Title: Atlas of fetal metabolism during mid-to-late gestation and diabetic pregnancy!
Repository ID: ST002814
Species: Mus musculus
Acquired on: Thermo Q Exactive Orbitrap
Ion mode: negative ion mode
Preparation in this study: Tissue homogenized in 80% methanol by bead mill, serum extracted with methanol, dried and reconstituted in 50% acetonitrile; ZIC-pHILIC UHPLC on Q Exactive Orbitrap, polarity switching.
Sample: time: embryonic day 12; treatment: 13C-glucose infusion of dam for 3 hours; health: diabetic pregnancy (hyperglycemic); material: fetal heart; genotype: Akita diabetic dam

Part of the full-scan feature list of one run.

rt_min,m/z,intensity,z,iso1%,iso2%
17.27,194.9511,1.0e5,-,-,-
17.27,183.0309,1.6e4,-,-,-
17.27,113.0342,9.9e3,-,-,-
17.33,182.9455,2.0e4,-,-,-
17.33,236.9329,1.1e4,-,-,-
17.38,294.9107,2.4e4,-,-,-
17.38,185.0264,1.4e4,-,-,-
17.38,208.9525,1.3e4,-,-,-
17.38,296.8997,1.1e4,-,-,-
17.38,126.0546,8.9e3,-,-,-
17.44,276.9006,1.5e4,-,-,-
17.55,234.9439,4.2e4,-,-,-
17.55,231.9142,1.3e4,-,-,-
17.55,411.9570,1.3e4,-,-,-
17.55,156.9507,9.2e3,-,-,-
17.55,280.8814,9.0e3,-,-,-
17.55,340.8955,8.0e3,-,-,-
17.61,280.8724,1.6e4,-,-,-
17.61,258.9471,1.6e4,-,-,-
17.61,260.9230,1.5e4,-,-,-
17.61,206.9363,1.3e4,-,-,-
17.61,234.9562,1.3e4,-,-,-
17.61,298.9395,1.3e4,-,-,-
17.61,342.8717,1.2e4,-,-,-
17.61,344.8519,1.2e4,-,-,-
17.61,426.8536,1.1e4,-,-,-
17.61,322.8612,1.1e4,-,-,-
17.61,521.9542,9.8e3,-,-,-
17.61,348.8738,9.8e3,-,-,-
17.61,302.9046,8.9e3,-,-,-
17.67,222.9139,1.4e5,-,-,-
17.67,180.9569,8.5e4,1,14,-
17.67,300.9037,2.3e4,-,-,-
17.67,247.9111,1.7e4,-,-,-
17.67,346.8439,1.2e4,-,-,-
17.73,246.9290,9.2e4,1,12,16
17.73,204.9121,8.0e4,-,-,-
17.73,272.0180,4.0e4,-,-,-
17.73,189.9575,1.8e4,-,-,-
17.73,271.9074,1.3e4,-,-,-
17.73,316.8924,1.3e4,-,-,-
17.73,366.8750,1.3e4,-,-,-
17.73,382.8634,1.1e4,-,-,-
17.73,255.8999,1.0e4,-,-,-
17.73,413.9579,9.3e3,-,-,-
17.73,229.9500,8.8e3,-,-,-
17.73,274.9247,8.4e3,-,-,-
17.78,200.9562,1.6e5,-,-,-
17.78,224.9147,7.4e4,-,-,-
17.78,290.0285,6.1e4,-,-,-
17.78,316.0439,1.8e4,-,-,-
17.78,282.9049,1.6e4,-,-,-
17.78,393.9553,8.7e3,-,-,-
17.84,312.0103,1.0e5,-,-,-
17.84,377.9819,6.7e4,-,-,-
17.84,264.9076,6.5e4,-,-,-
17.84,262.9071,5.7e4,-,-,-
17.84,312.9009,5.0e4,-,-,-
17.84,300.9157,3.8e4,-,-,-
17.84,306.8964,3.2e4,-,-,-
17.84,184.9517,2.0e4,-,-,-
17.84,355.9999,1.9e4,-,-,-
17.84,292.9082,1.8e4,-,-,-
17.84,295.9219,1.3e4,-,-,-
17.84,300.8930,1.3e4,-,-,-
17.84,286.9218,1.2e4,-,-,-
17.84,410.8233,1.1e4,-,-,-
17.84,248.0791,9.6e3,-,-,-
17.84,388.8655,9.5e3,-,-,-
17.84,337.8786,8.7e3,-,-,-
17.84,226.9356,8.3e3,-,-,-
17.89,266.9285,1.4e5,-,-,-
17.89,328.8782,8.7e4,-,-,-
17.89,332.9000,7.9e4,-,-,-
17.89,394.8495,7.8e4,-,-,-
17.89,244.9050,6.8e4,-,-,-
17.89,310.8767,6.4e4,-,-,-
17.89,434.8417,4.0e4,-,-,-
17.89,418.8651,3.7e4,-,-,-
17.89,288.8858,3.7e4,-,-,-
17.89,330.8796,3.5e4,-,-,-
17.89,417.9743,3.3e4,-,-,-
17.89,352.8931,3.3e4,-,-,-
17.89,304.9001,2.4e4,-,-,-
17.89,378.8723,2.2e4,-,-,-
17.89,240.9492,1.7e4,-,-,-
17.89,238.9121,1.7e4,-,-,-
17.89,320.8734,1.6e4,-,-,-
17.89,505.9901,1.5e4,-,-,-
17.89,184.8929,1.4e4,-,-,-
17.89,169.0859,1.2e4,-,-,-
17.89,454.8389,1.2e4,-,-,-
17.89,333.8791,1.1e4,-,-,-
17.95,372.8922,1.1e5,-,-,-
17.95,291.8945,9.3e4,-,-,-
17.95,438.8639,7.0e4,-,-,-
17.95,311.8904,6.4e4,-,-,-
17.95,303.9016,5.9e4,-,-,-
17.95,306.9209,5.7e4,-,-,-
17.95,350.8691,5.7e4,-,-,-
17.95,370.8715,5.4e4,-,-,-
17.95,250.9197,4.9e4,-,-,-
17.95,436.8433,4.8e4,-,-,-
17.95,500.8120,3.9e4,-,-,-
17.95,456.8328,3.0e4,-,-,-
17.95,283.9057,3.0e4,-,-,-
17.95,258.9086,2.9e4,-,-,-
17.95,323.8818,2.8e4,-,-,-
17.95,483.9455,2.6e4,-,-,-
17.95,522.8038,2.3e4,-,-,-
17.95,606.7766,2.3e4,-,-,-
17.95,589.9102,2.2e4,-,-,-
17.95,313.9015,2.1e4,-,-,-
17.95,239.9285,2.1e4,-,-,-
17.95,458.8255,2.0e4,-,-,-
17.95,611.9552,2.0e4,-,-,-
17.95,527.9711,1.9e4,-,-,-
17.95,127.0498,1.1e4,-,-,-
18.01,344.8760,8.4e4,-,-,-
18.01,364.8721,8.2e4,-,-,-
18.01,356.8838,7.7e4,-,-,-
18.01,336.8874,6.6e4,-,-,-
18.01,366.8839,6.6e4,-,-,-
18.01,397.8581,6.5e4,-,-,-
18.01,450.8404,6.5e4,-,-,-
18.01,409.8658,6.1e4,-,-,-
18.01,417.8543,6.1e4,-,-,-
18.01,419.8656,5.3e4,-,-,-
18.01,503.8221,5.0e4,-,-,-
18.01,333.8973,4.9e4,-,-,-
18.01,399.8690,4.8e4,-,-,-
18.01,478.8560,4.7e4,-,-,-
18.01,389.8689,4.1e4,-,-,-
18.01,386.8797,4.1e4,-,-,-
18.01,470.8356,3.8e4,-,-,-
18.01,355.8717,3.7e4,-,-,-
18.01,346.8871,3.6e4,-,-,-
18.01,376.8639,3.5e4,-,-,-
18.01,396.8602,3.3e4,-,-,-
18.01,439.8616,3.1e4,-,-,-
18.01,442.8506,2.9e4,-,-,-
18.01,210.0793,2.9e4,-,-,-
18.01,482.8274,2.6e4,-,-,-
18.01,101.9793,2.4e4,-,-,-
18.01,432.8565,2.2e4,-,-,-
18.01,564.7886,2.1e4,-,-,-
18.01,840.6967,2.1e4,-,-,-
18.01,628.7684,2.1e4,-,-,-
18.01,357.3848,1.3e4,-,-,-
18.07,100.9941,6.2e4,-,-,-
18.07,505.8326,5.4e4,-,-,-
18.07,452.8512,5.4e4,-,-,-
18.07,462.8477,4.8e4,-,-,-
18.07,515.8292,4.5e4,-,-,-
18.07,495.8341,4.3e4,-,-,-
18.07,556.8037,4.3e4,-,-,-
18.07,538.8184,4.3e4,-,-,-
18.07,523.8178,4.2e4,-,-,-
18.07,644.7826,4.1e4,-,-,-
18.07,548.8141,3.8e4,-,-,-
18.07,558.8146,3.8e4,-,-,-
18.07,662.7688,3.7e4,-,-,-
18.07,485.8366,3.6e4,-,-,-
18.07,664.7788,3.5e4,-,-,-
18.07,576.8001,3.3e4,-,-,-
18.07,609.7859,3.1e4,-,-,-
18.07,641.7747,2.7e4,-,-,-
18.07,568.8119,2.7e4,-,-,-
18.07,715.7501,2.7e4,-,-,-
18.07,611.7971,2.6e4,-,-,-
18.07,472.8476,2.2e4,-,-,-
18.07,171.0763,1.5e4,-,-,-
18.12,91.6370,2.2e4,-,-,-
18.12,726.7458,1.8e4,-,-,-
18.12,704.7613,1.5e4,-,-,-
18.18,348.3863,1.1e5,-,-,-
18.18,696.7732,9.9e4,-,-,-
18.18,401.3684,9.7e4,-,-,-
18.18,652.7872,7.0e4,-,-,-
18.18,643.7945,5.7e4,-,-,-
18.18,758.7491,4.3e4,-,-,-
18.18,919.6954,3.6e4,-,-,-
18.18,873.7092,3.5e4,-,-,-
18.18,825.2246,2.9e4,-,-,-
18.18,822.7520,2.6e4,-,-,-
18.18,795.4059,2.0e4,-,-,-
18.18,768.0792,2.0e4,-,-,-
18.18,166.0648,1.4e4,-,-,-
18.24,632.7892,2.3e5,1,15,-
18.24,738.7539,2.0e5,1,19,-
18.24,654.7854,2.0e5,-,-,-
18.24,791.7364,1.5e5,-,-,-
18.24,877.7047,1.4e5,-,-,-
18.24,314.8990,1.3e5,-,-,-
18.24,683.4370,1.2e5,-,-,-
18.24,844.7191,1.2e5,-,-,-
18.24,897.7012,1.2e5,1,21,-
18.24,134.9841,9.9e4,-,-,-
18.24,983.6681,8.2e4,-,-,-
18.24,601.8028,8.0e4,-,-,-
